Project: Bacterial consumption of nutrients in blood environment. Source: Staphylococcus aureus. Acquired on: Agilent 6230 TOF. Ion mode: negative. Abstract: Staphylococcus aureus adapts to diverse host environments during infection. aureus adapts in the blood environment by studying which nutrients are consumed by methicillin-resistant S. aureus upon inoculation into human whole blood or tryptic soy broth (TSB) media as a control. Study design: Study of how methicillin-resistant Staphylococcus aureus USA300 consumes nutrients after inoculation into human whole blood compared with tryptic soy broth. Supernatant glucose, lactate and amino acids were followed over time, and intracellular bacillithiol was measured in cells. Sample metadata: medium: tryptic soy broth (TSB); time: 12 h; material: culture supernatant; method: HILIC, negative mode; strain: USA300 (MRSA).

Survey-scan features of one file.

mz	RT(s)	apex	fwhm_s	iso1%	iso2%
83.975	626	7.0e3	60	-	-
250.965	626	6.2e3	27	-	-
208.932	627	3.3e4	23	-	-
104.953	627	2.5e4	96	11	-
92.927	627	2.3e4	87	-	-
142.978	627	1.7e4	77	-	-
218.962	627	1.1e4	46	-	-
411.056	627	9.8e3	59	-	-
279.081	627	9.1e3	21	-	-
357.131	627	7.0e3	62	-	-
403.177	627	7.0e3	11	-	-
420.996	627	6.5e3	29	-	-
103.975	627	6.2e3	34	-	-
555.131	627	5.6e3	69	-	-
1055.876	627	5.3e3	47	-	-
330.077	628	4.2e4	22	-	-
154.973	628	1.0e4	94	-	-
353.009	628	9.4e3	53	-	-
136.976	628	8.0e3	27	-	-
186.001	628	7.4e3	53	-	-
248.039	629	1.0e4	69	-	-
251.093	629	7.1e3	8	-	-
323.072	629	6.1e3	33	-	-
201.064	629	5.5e3	22	-	-
454.183	630	2.6e4	18	22	-
595.142	630	1.0e4	10	35	-
174.044	630	1.0e4	20	-	-
485.202	630	6.2e3	13	-	-
485.199	631	6.1e3	13	-	-
252.061	632	2.2e4	19	-	-
254.058	632	7.3e3	20	-	-
376.166	633	1.7e4	20	23	43
194.101	633	1.2e4	20	-	-
296.979	633	8.2e3	48	-	-
176.042	633	6.3e3	17	-	-
331.082	633	6.1e3	21	-	-
184.073	634	1.2e4	19	-	-
160.841	635	1.2e4	56	-	-
461.142	635	7.3e3	9	-	-
509.049	635	5.7e3	10	-	-
393.152	636	3.9e4	8	20	-
631.250	636	1.9e4	9	33	-
319.127	636	7.2e3	9	-	-
418.183	636	5.2e3	12	-	-
362.146	637	2.9e4	11	26	-
353.181	637	1.1e4	11	33	-
507.147	637	9.4e3	6	-	-
391.156	637	8.6e3	11	-	-
390.162	637	6.0e3	9	-	-
741.322	638	1.1e4	7	39	-
476.148	638	6.2e3	6	-	-
591.281	638	6.0e3	8	-	-
609.156	638	5.6e3	10	-	-
467.175	638	5.3e3	14	-	-
398.123	639	1.6e4	12	31	41
665.301	639	1.2e4	9	40	45
734.264	639	1.0e4	10	48	48
698.286	639	6.9e3	10	57	-
296.098	640	4.3e4	9	-	-
250.093	640	3.3e4	9	26	-
571.130	640	1.8e4	7	28	-
600.242	640	6.0e3	13	42	-
309.155	642	9.8e3	9	-	-
718.271	642	5.3e3	9	53	-
357.041	644	1.2e4	48	-	-
406.149	644	1.1e4	9	-	-
441.209	644	7.3e3	14	33	-
407.167	645	1.0e4	52	-	-
408.155	645	5.5e3	13	-	-
958.972	646	2.4e4	136	-	-
566.256	646	1.3e4	9	-	-
618.672	646	6.8e3	85	73	-
568.213	647	3.4e4	6	29	40
566.259	647	1.5e4	12	-	-
770.341	647	1.5e4	6	39	-
705.330	647	1.1e4	7	43	-
590.197	647	9.2e3	8	-	-
732.300	647	7.4e3	7	45	-
600.228	647	6.3e3	4	-	-
945.416	648	1.7e4	7	49	20
590.193	648	6.8e3	10	-	-
350.102	648	6.7e3	8	-	-
358.046	648	5.1e3	10	-	-
967.397	649	2.9e4	7	47	16
329.150	649	6.9e3	32	-	-
310.115	650	2.1e4	8	21	-
264.109	650	2.0e4	7	-	-
297.102	650	1.9e4	6	-	-
513.223	650	1.8e4	6	-	-
768.894	650	9.6e3	9	87	-
90.137	650	8.0e3	14	-	-
355.063	650	7.6e3	7	-	-
535.207	650	7.6e3	6	-	-
333.083	650	6.9e3	8	-	-
368.076	650	6.1e3	8	-	-
332.099	650	5.4e3	8	-	-
557.185	651	6.8e3	8	-	-
329.142	651	5.6e3	6	-	-
1021.615	652	6.8e3	19	-	-
277.106	653	2.4e4	6	-	-
420.164	653	1.9e4	6	26	79
279.104	653	9.4e3	6	-	-
355.122	654	1.7e4	7	-	-
720.301	654	1.5e4	9	42	-
479.227	654	1.3e4	7	-	-
1038.003	655	6.3e3	7	-	-
648.296	656	3.5e4	6	33	-
840.389	656	2.1e4	6	43	18
678.277	656	1.4e4	6	34	-
706.256	656	1.3e4	6	39	60
716.283	656	1.3e4	6	44	-
670.279	656	1.2e4	6	39	-
774.243	656	1.0e4	7	43	-
1183.608	656	8.9e3	4	68	-
696.228	656	8.9e3	6	-	-
784.272	656	8.0e3	7	46	-
898.345	656	7.6e3	6	-	-
764.213	656	6.0e3	8	-	-
462.176	656	5.3e3	8	39	54
697.240	657	8.1e3	8	-	-
686.259	657	7.4e3	9	75	-
242.079	658	6.1e3	6	-	-
298.050	658	5.6e3	68	-	-
291.121	659	1.9e4	7	16	46
493.243	659	7.6e3	6	-	-
571.131	659	6.7e3	7	-	-
756.267	659	5.9e3	9	62	52
369.137	660	1.3e4	7	-	-
500.184	660	1.1e4	13	25	-
209.972	660	7.2e3	48	-	-
374.069	661	2.2e4	26	-	-
140.985	662	3.3e4	100	-	-
238.984	662	6.5e3	33	-	-
63.983	662	6.5e3	91	-	-
651.346	663	1.9e4	6	39	-
420.997	663	5.3e3	27	-	-
363.037	664	1.2e4	100	-	-
375.065	664	1.1e4	24	-	-
441.053	664	9.0e3	102	-	-
270.954	664	7.4e3	80	-	-
323.072	664	6.7e3	22	-	-
497.171	665	4.6e4	73	23	16
119.946	665	2.0e4	37	-	-
130.956	665	2.0e4	82	-	-
335.061	665	1.9e4	69	-	-
357.040	665	1.3e4	25	17	-
238.930	665	1.0e4	28	-	-
316.947	665	8.5e3	43	-	-
239.088	666	2.5e4	114	-	-
509.041	666	7.0e3	38	-	-
164.946	667	2.6e4	64	-	-
121.943	667	7.2e3	38	-	-
160.915	667	7.0e3	27	-	-
355.005	667	6.9e3	29	-	-
499.010	667	6.6e3	97	-	-
439.187	667	5.9e3	6	-	-
481.236	667	5.5e3	7	-	-
297.046	668	4.0e4	77	-	-
629.259	668	1.4e4	7	-	-
296.053	668	1.3e4	33	-	-
98.957	668	9.3e3	49	-	-
232.934	668	8.0e3	28	-	-
651.242	668	6.5e3	7	-	-
479.223	668	6.2e3	4	-	-
681.356	668	5.7e3	5	-	-
414.999	668	5.2e3	22	-	-
550.262	669	1.9e4	6	30	-
162.838	669	1.1e4	54	-	-
351.096	669	1.0e4	7	-	-
204.970	669	9.8e3	95	-	-
1037.988	669	6.2e3	10	-	-
315.128	669	5.4e3	6	-	-
667.341	670	1.2e4	5	-	-
547.118	670	8.2e3	5	-	-
306.918	670	6.9e3	94	-	-
103.975	670	6.0e3	20	-	-
126.954	671	5.5e3	21	-	-
264.147	673	4.2e4	6	-	-
266.144	673	1.6e4	6	-	-
90.142	673	7.8e3	12	-	-
466.267	673	7.7e3	6	-	-
351.086	674	6.9e3	8	-	-
744.339	674	5.3e3	5	-	-
293.101	676	2.8e4	8	-	-
245.124	676	1.2e4	5	-	-
397.081	676	1.1e4	5	-	-
281.103	676	8.6e3	4	-	-
463.196	676	7.5e3	5	-	-
290.109	678	2.5e4	4	-	-
352.092	678	1.4e4	7	-	-
337.108	678	9.8e3	5	-	-
354.096	678	5.7e3	5	-	-
1044.482	678	5.2e3	5	69	-
316.114	679	1.7e4	7	-	-
257.124	679	1.6e4	9	-	-
371.123	679	1.4e4	7	-	-
353.101	679	1.3e4	4	-	-
431.119	679	1.1e4	6	-	-
260.123	679	8.9e3	7	-	-
335.153	679	8.8e3	11	-	-
415.127	679	8.6e3	6	-	-
375.151	680	2.7e4	4	-	-
501.246	680	1.4e4	4	-	-
695.299	680	1.4e4	3	-	-
330.143	680	8.0e3	4	-	-
880.389	680	7.4e3	4	-	-
1021.646	680	6.9e3	6	-	-
762.348	680	6.3e3	6	-	-
800.499	680	6.3e3	5	-	-
212.021	680	6.2e3	10	-	-
283.104	681	4.1e4	5	17	-
629.308	681	3.9e4	4	37	-
373.207	681	2.7e4	4	-	-
505.244	681	2.4e4	7	-	-
396.188	681	2.2e4	5	-	-
566.279	681	1.6e4	4	-	-
590.335	681	1.1e4	4	-	-
847.422	681	9.6e3	3	-	-
402.192	681	8.5e3	9	-	-
359.192	681	7.5e3	5	-	-
407.236	681	6.5e3	7	-	-
515.265	681	6.3e3	4	-	-
736.388	681	5.5e3	4	-	-
430.222	681	5.4e3	6	-	-
925.513	681	5.3e3	5	-	-
453.210	682	4.5e4	5	33	-
380.228	682	2.3e4	4	-	-
591.283	682	1.7e4	5	-	-
705.373	682	1.4e4	5	-	-
494.227	682	1.4e4	4	-	-
562.331	682	1.2e4	3	-	-
338.096	682	1.1e4	5	-	-
480.209	682	9.5e3	4	-	-
437.247	682	8.6e3	4	-	-
415.228	682	7.1e3	4	-	-
788.463	682	6.9e3	4	58	-
340.196	682	6.0e3	4	-	-
586.320	682	5.8e3	10	-	-
253.986	682	5.3e3	8	-	-
673.402	683	2.8e4	3	43	-
684.383	683	2.3e4	5	38	-
485.229	683	1.9e4	5	-	-
553.370	683	1.7e4	4	-	-
471.242	683	1.5e4	5	-	-
224.102	683	1.4e4	5	-	-
301.129	683	1.3e4	8	29	-
526.331	683	1.2e4	5	-	-
720.355	683	1.2e4	8	-	-
768.340	683	7.3e3	9	48	-
424.232	683	6.8e3	4	-	-
502.284	684	3.4e4	7	-	-
746.355	684	3.1e4	7	46	17
1096.669	684	2.6e4	4	55	-
922.555	684	2.0e4	4	48	-
748.443	684	1.9e4	4	56	-
920.465	684	1.8e4	6	55	-
812.433	684	1.3e4	7	42	-
770.428	684	1.2e4	5	-	-
642.324	684	9.3e3	5	-	-
546.248	684	7.9e3	9	-	-
751.388	684	7.1e3	5	-	-
894.464	684	6.9e3	6	-	-
371.265	684	6.8e3	5	-	-
798.376	684	6.4e3	4	-	-
942.450	684	6.2e3	6	-	-
872.488	684	5.9e3	6	-	-
1094.578	684	5.6e3	5	56	-
1116.559	684	5.6e3	6	-	-
331.113	685	3.6e4	9	20	-
676.392	685	2.9e4	7	32	-
350.155	685	2.1e4	10	-	-
640.401	685	1.5e4	8	37	-
698.376	685	1.1e4	7	-	-
414.143	685	9.2e3	10	-	-
447.229	685	7.7e3	7	-	-
408.198	685	6.4e3	5	-	-
271.070	685	6.3e3	9	-	-
695.438	686	4.1e4	7	33	10
366.213	686	3.4e4	7	23	-
675.383	686	1.7e4	10	-	-
733.410	686	6.7e3	6	-	-
290.036	687	3.9e4	7	13	-
520.288	687	3.6e4	7	-	-
219.108	687	1.8e4	9	-	-
222.048	687	1.6e4	12	-	-
731.414	687	1.5e4	10	-	-
717.418	687	1.4e4	7	37	-
579.289	687	1.1e4	9	-	-
317.144	687	6.6e3	7	-	-
753.396	687	6.1e3	8	-	-
581.285	687	5.5e3	9	-	-
869.546	687	5.2e3	5	-	-
584.322	687	5.1e3	6	-	-
209.080	688	4.3e4	10	-	-
369.197	688	4.2e4	9	19	-
383.191	688	4.1e4	10	24	39
543.308	688	2.5e4	9	30	-
585.314	688	1.4e4	10	-	-
565.295	688	1.3e4	8	-	-
437.186	688	1.2e4	7	-	-
560.298	688	1.2e4	8	-	-
231.062	688	7.9e3	9	-	-
718.305	688	7.0e3	4	-	-
302.145	688	7.0e3	6	-	-
534.302	688	6.0e3	6	-	-
739.400	688	5.8e3	6	-	-
401.090	689	2.1e4	7	14	-
285.102	689	1.9e4	6	-	-
414.259	689	1.8e4	7	20	-
211.077	689	1.5e4	9	-	-
357.248	689	1.2e4	6	-	-
432.291	689	1.0e4	4	-	-
619.300	689	8.5e3	8	-	-
323.074	689	8.0e3	6	-	-
610.387	689	7.5e3	5	53	-
338.182	690	4.5e4	10	19	-
368.192	690	3.0e4	8	-	-
531.278	690	2.8e4	4	-	-
394.157	690	2.6e4	7	-	-
411.202	690	2.2e4	11	-	-
645.369	690	2.1e4	5	-	-
661.366	690	1.8e4	7	56	-
131.081	690	1.4e4	6	-	-
399.233	690	9.3e3	4	-	-
540.248	690	7.5e3	4	-	-
635.317	690	7.3e3	9	-	-
569.318	690	7.1e3	5	-	-
245.056	690	6.7e3	8	-	-
447.179	690	6.3e3	7	-	-
298.150	690	6.1e3	7	-	-
412.200	690	5.3e3	13	-	-
373.204	691	4.6e4	4	-	-
352.197	691	4.5e4	5	-	-
429.197	691	4.5e4	5	-	-
444.247	691	4.4e4	4	-	-
260.124	691	3.8e4	3	-	-
669.343	691	3.6e4	4	-	-
688.371	691	3.4e4	5	51	16
283.104	691	3.2e4	7	-	-
454.300	691	2.8e4	6	30	-
473.221	691	2.3e4	5	-	-
496.275	691	2.2e4	3	-	-
515.314	691	1.8e4	6	-	-
296.154	691	1.6e4	3	-	-
455.223	691	1.6e4	4	-	-
443.209	691	1.6e4	6	-	-
355.084	691	1.5e4	3	-	-
654.392	691	1.4e4	4	-	-
510.261	691	1.4e4	6	-	-
711.407	691	1.3e4	5	-	-
591.315	691	1.2e4	6	-	-
1055.606	691	1.1e4	5	-	-
390.159	691	1.1e4	4	-	-
457.225	691	9.3e3	5	-	-
597.328	691	8.8e3	5	-	-
458.294	691	8.7e3	9	-	-
549.273	691	8.7e3	4	-	-
484.279	691	8.4e3	5	-	-
470.258	691	8.2e3	4	-	-
409.212	691	8.1e3	9	-	-
587.322	691	6.9e3	9	-	-
687.390	691	6.8e3	8	-	-
562.276	691	6.3e3	6	-	-
630.358	691	6.3e3	5	-	-
563.284	691	5.7e3	16	-	-
888.465	691	5.7e3	4	-	-
743.405	691	5.7e3	5	-	-
329.218	692	3.6e4	7	21	-
617.313	692	3.5e4	5	46	22
644.341	692	3.3e4	6	-	-
339.091	692	2.9e4	5	-	-
460.273	692	2.9e4	6	-	-
343.233	692	2.4e4	6	25	-
425.213	692	2.4e4	8	-	-
351.179	692	2.3e4	16	-	-
463.263	692	2.3e4	6	-	-
459.206	692	2.2e4	8	-	-
656.381	692	1.8e4	7	-	-
463.196	692	1.4e4	7	-	-
367.124	692	1.3e4	6	-	-
657.387	692	1.3e4	6	-	-
379.207	692	1.3e4	5	-	-
607.292	692	1.3e4	6	45	-
672.363	692	1.2e4	9	56	-
583.316	692	1.1e4	9	-	-
525.336	692	9.6e3	6	-	-
553.297	692	8.9e3	8	-	-
512.239	692	8.5e3	9	-	-
485.305	692	8.3e3	7	-	-
757.418	692	5.7e3	5	-	-
564.304	692	5.6e3	13	-	-
745.388	692	5.6e3	15	-	-
713.403	693	2.2e4	5	43	-
558.322	693	2.1e4	9	-	-
612.370	693	2.0e4	4	-	-
159.979	693	1.0e4	5	-	-
160.976	693	8.9e3	5	-	-
590.306	693	8.0e3	6	-	-
351.079	693	7.6e3	7	-	-
590.381	693	7.5e3	4	-	-
